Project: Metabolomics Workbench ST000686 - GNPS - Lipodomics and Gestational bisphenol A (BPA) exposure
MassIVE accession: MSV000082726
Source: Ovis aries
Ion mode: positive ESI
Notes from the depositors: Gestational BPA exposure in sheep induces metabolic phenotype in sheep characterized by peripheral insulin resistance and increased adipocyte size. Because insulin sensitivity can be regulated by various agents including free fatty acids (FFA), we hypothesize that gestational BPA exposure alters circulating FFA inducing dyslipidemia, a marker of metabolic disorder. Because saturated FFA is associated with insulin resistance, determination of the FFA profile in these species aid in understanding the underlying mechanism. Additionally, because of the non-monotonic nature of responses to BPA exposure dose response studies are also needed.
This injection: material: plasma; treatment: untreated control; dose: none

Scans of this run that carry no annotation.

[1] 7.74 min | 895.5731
> 30 % | 895.580; 810.601
10–30 % | 751.529
≤ 10 % | 837.621; 627.537

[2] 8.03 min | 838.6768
> 30 % | 838.676
10–30 % | 779.605; 779.560; 184.072
≤ 10 % | 835.930; 813.612; 778.607; 761.509; 658.617; 655.613; 655.567; 654.603; 653.609; 633.585; 495.291; 146.979

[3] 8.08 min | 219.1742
> 30 % | 219.173; 159.031; 98.975
10–30 % | 203.141
≤ 10 % | 177.043; 158.995; 145.101; 133.102; 116.988; 105.070; 56.966; 54.988

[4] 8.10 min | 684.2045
> 30 % | 684.204; 429.089
10–30 % | 355.070; 341.018
≤ 10 % | 666.641; 643.522; 489.061; 400.989; 359.028; 324.988; 299.063; 281.052; 267.001; 221.085; 207.031; 147.066; 73.048

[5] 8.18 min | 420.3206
> 30 % | 420.320
10–30 % | 411.315; 162.947
≤ 10 % | 411.819; 409.990; 405.309; 403.146; 402.170; 392.321; 338.970; 325.039; 322.998; 313.004; 282.997; 281.010; 264.267; 256.962; 244.154; 240.029; 222.018; 184.071; 180.956; 171.136; 149.023; 136.931; 118.919; 86.098; 71.087

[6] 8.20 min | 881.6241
> 30 % | 881.625; 823.669
10–30 % | 764.594
≤ 10 % | 640.601

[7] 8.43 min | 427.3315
> 30 % | 427.328
10–30 % | 418.824; 418.324; 185.116; 162.946
≤ 10 % | 409.317; 376.384; 344.985; 324.325; 322.207; 315.264; 297.244; 264.270; 263.256; 262.980; 235.141; 222.020; 203.127; 184.071; 180.957; 149.021; 139.110; 136.929; 134.101; 121.099; 104.111; 86.095; 71.086

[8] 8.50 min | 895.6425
> 30 % | 895.645; 837.687
10–30 % | 778.613
≤ 10 % | 810.606; 654.619

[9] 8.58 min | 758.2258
> 30 % | 758.224
10–30 % | 503.108; 429.089; 281.051
≤ 10 % | 741.197; 415.037; 359.029; 355.070; 341.018; 326.966; 299.061; 295.102; 266.997; 225.041; 221.083; 207.031; 184.072; 149.044; 147.065

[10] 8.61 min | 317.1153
> 30 % | 317.115; 274.973; 256.963
10–30 % | 98.975
≤ 10 % | 299.199; 292.983; 258.251; 257.247; 256.989; 256.142; 214.954; 197.049; 196.915; 172.939; 154.931

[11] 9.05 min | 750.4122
> 30 % | 709.382
10–30 % | 750.406; 88.113
≤ 10 % | 88.076

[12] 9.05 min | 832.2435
> 30 % | 832.244
10–30 % | 649.519; 355.070
≤ 10 % | 773.512; 772.592; 772.490; 709.386; 577.127; 503.108; 489.056; 429.088; 415.034; 400.982; 341.018; 299.063; 281.051; 266.997; 221.084; 185.077; 184.073

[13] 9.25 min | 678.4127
> 30 % | 643.641
≤ 10 % | 661.647; 660.666; 642.637; 641.637; 363.363; 362.359; 361.356; 360.353

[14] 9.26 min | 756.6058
> 30 % | 756.608; 696.588
10–30 % | 337.243
≤ 10 % | 714.593; 636.532; 416.309; 397.293; 355.253

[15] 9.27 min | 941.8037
> 30 % | 941.803
10–30 % | 184.073
≤ 10 % | 938.761; 938.727; 923.771; 917.744; 906.752; 881.554; 881.524; 821.484; 685.573; 685.548; 673.527; 650.531; 623.511; 604.522; 580.534; 125.000

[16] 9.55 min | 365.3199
> 30 % | 365.321; 203.051
10–30 % | 185.041
≤ 10 % | 320.296; 263.017; 252.185; 239.179; 235.137; 225.163; 213.162; 211.147; 204.053; 199.154; 197.131; 183.115; 169.099; 157.113; 157.100; 142.077; 88.113; 83.089; 81.070

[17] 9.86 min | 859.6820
> 30 % | 859.682
≤ 10 % | 856.920; 847.684; 842.709; 800.541; 799.615; 781.791; 676.541; 647.508; 619.474; 603.438; 600.500; 555.433; 184.072

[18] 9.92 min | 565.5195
> 30 % | 565.519
≤ 10 % | 548.511; 548.403; 505.799; 505.226; 445.216; 379.213; 310.320; 299.310; 137.135; 135.114; 95.088; 85.100

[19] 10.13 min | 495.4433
> 30 % | 495.443
10–30 % | 413.271
≤ 10 % | 477.230; 375.238; 211.204; 183.173; 137.135; 109.099; 97.104; 95.081; 85.099; 71.087; 67.055

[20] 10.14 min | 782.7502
> 30 % | 537.490; 523.473; 509.459
10–30 % | 579.536; 551.504; 495.443; 481.426; 184.073
≤ 10 % | 723.497; 599.507; 565.524

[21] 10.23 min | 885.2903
> 30 % | 885.294; 877.728; 580.828; 564.507; 563.503
10–30 % | 868.750; 626.524; 613.896; 612.887; 612.509; 600.505; 598.498; 586.492; 581.835; 566.525
≤ 10 % | 867.839; 628.544; 625.516; 621.486; 599.504; 597.483; 590.519; 589.519; 588.504; 585.488; 576.508; 565.517; 538.484

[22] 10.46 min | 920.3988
> 30 % | 615.900; 614.897; 613.893
≤ 10 % | 917.343; 632.856; 616.902; 612.886

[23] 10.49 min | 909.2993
> 30 % | 909.302; 603.537; 601.521
10–30 % | 627.532; 609.866; 608.861; 607.855; 606.849; 605.842; 605.548; 604.842; 599.506
≤ 10 % | 906.885; 900.803; 891.758; 867.745; 653.552; 652.549; 613.892; 612.881; 597.505; 581.539; 580.532; 579.529; 577.521; 312.241

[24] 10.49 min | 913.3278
> 30 % | 913.326
10–30 % | 611.882; 610.875; 609.868; 608.862
≤ 10 % | 910.367; 896.780; 895.865; 639.534; 628.538; 627.533; 626.524; 625.520; 614.523; 613.892; 613.527; 612.885; 612.505; 607.855; 604.539; 594.552; 593.544; 592.538; 591.536; 566.523; 565.521

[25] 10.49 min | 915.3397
> 30 % | 915.336; 611.880; 610.873
10–30 % | 612.886
≤ 10 % | 614.894; 613.893; 609.868; 594.549

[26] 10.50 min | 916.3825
> 30 % | 613.892; 612.887; 611.880
≤ 10 % | 614.896; 610.874

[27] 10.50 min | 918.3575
> 30 % | 918.354; 613.892
≤ 10 % | 614.895; 612.886

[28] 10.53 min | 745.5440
> 30 % | 745.546; 317.179
10–30 % | 369.353
≤ 10 % | 377.201; 335.190; 203.179; 184.072; 161.132; 147.117; 135.119

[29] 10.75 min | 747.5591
> 30 % | 747.564
10–30 % | 379.218; 369.352; 319.195
≤ 10 % | 337.205; 287.273; 243.210; 193.192; 189.165; 175.146; 161.132; 147.115; 135.119; 111.116

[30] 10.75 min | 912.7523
> 30 % | 895.773
≤ 10 % | 631.567; 625.522; 613.514; 603.536; 287.232

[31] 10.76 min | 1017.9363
> 30 % | 1017.941
10–30 % | 369.352
≤ 10 % | 959.801; 957.797; 957.719; 912.807; 883.772; 859.764; 857.758; 737.704; 649.589; 147.115

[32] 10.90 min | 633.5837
> 30 % | 633.582
10–30 % | 264.268
≤ 10 % | 615.627; 283.282; 282.279; 265.271; 252.269

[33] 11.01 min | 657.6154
> 30 % | 657.618
10–30 % | 369.353; 289.271
≤ 10 % | 370.353; 287.273; 273.260; 243.212; 233.226; 219.212; 215.179; 175.147; 161.133; 149.132; 148.119; 147.117; 135.116; 95.093

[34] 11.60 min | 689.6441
> 30 % | 689.646
≤ 10 % | 671.727; 657.689; 647.547; 630.285; 629.992; 629.897; 629.847; 628.911; 453.430; 247.239; 184.071

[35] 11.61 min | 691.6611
> 30 % | 691.660; 413.266
10–30 % | 301.142
≤ 10 % | 369.352

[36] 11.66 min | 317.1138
> 30 % | 317.114; 256.963
10–30 % | 274.977; 88.114
≤ 10 % | 274.256; 258.990; 258.246; 256.936; 233.150; 197.088; 197.047; 177.014; 128.952; 98.977; 82.947; 80.949; 62.983

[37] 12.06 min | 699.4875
> 30 % | 699.495
10–30 % | 601.516; 579.537
≤ 10 % | 697.239; 681.701; 681.578; 639.309; 429.302; 253.249; 120.965
